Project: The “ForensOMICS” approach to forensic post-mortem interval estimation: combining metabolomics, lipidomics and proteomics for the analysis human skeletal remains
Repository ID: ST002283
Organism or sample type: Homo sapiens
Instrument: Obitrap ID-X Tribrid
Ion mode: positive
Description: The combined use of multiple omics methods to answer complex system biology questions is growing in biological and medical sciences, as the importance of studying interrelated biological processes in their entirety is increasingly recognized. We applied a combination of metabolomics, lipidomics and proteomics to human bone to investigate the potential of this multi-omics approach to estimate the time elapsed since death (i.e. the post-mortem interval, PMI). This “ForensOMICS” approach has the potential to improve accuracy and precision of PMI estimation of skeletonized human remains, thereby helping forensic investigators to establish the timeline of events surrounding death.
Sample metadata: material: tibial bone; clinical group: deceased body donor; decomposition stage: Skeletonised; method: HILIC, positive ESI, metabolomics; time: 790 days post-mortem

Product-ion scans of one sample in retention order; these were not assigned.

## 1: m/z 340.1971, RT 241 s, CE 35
70.0649=51.7 86.9244=39.4 92.0368=38.6 129.1017=100.0 147.0698=42.2 184.7779=45.8 227.8418=42.2 289.2282=39.6

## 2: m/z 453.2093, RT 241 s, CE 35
89.8599=85.9 91.8588=100.0 104.1388=82.8 196.9561=97.5 202.1232=90.1

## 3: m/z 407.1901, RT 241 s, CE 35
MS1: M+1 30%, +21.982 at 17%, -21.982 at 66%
106.0091=22.9 163.1443=20.0 209.2058=20.5 228.9459=21.0 309.2257=21.8 402.1620=23.0 407.1900=100.0

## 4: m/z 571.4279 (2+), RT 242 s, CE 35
108.4480=8.3 133.0679=10.9 133.0854=62.4 149.0483=10.8 161.4976=14.0 173.4600=100.0 177.1111=20.6 194.8548=13.5 221.1384=16.3 267.3389=14.7 284.8741=13.1 338.4619=17.3 362.9003=14.7 409.0080=13.4 437.9150=13.4 768.9205=14.5 824.0956=16.5 1084.5513=15.1

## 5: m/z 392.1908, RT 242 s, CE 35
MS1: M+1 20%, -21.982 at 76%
69.0919=4.1 120.0807=7.2 276.3134=3.9 362.1563=6.1 392.1906=100.0

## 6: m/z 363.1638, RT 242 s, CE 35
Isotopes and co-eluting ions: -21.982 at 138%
61.0173=21.5 64.0863=20.8 79.9105=19.1 96.0443=20.0 165.0954=26.8 167.0198=20.2 179.9968=21.2 363.1631=100.0

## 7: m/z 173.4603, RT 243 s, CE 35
60.0558=55.1 68.9266=61.2 70.0648=100.0 89.9032=54.5 116.0703=71.1 169.1915=55.9

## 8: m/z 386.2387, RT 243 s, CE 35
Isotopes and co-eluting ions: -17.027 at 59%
88.0991=61.6 94.0486=62.4 143.1320=64.9 152.1548=74.6 239.0632=100.0 345.6592=80.7

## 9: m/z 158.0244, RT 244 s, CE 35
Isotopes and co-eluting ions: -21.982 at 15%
69.0759=18.1 72.0810=17.8 80.9956=18.0 94.0259=100.0

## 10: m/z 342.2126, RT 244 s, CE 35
61.9066=90.3 62.0040=89.2 71.0473=87.5 112.8397=100.0 218.8250=92.9

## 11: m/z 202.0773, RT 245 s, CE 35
57.0368=2.9 86.0595=3.6 119.9959=3.7 127.1368=3.1 173.9499=3.3 202.0771=100.0

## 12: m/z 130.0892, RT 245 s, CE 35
70.0648=100.0 88.1118=3.1 130.0858=11.3
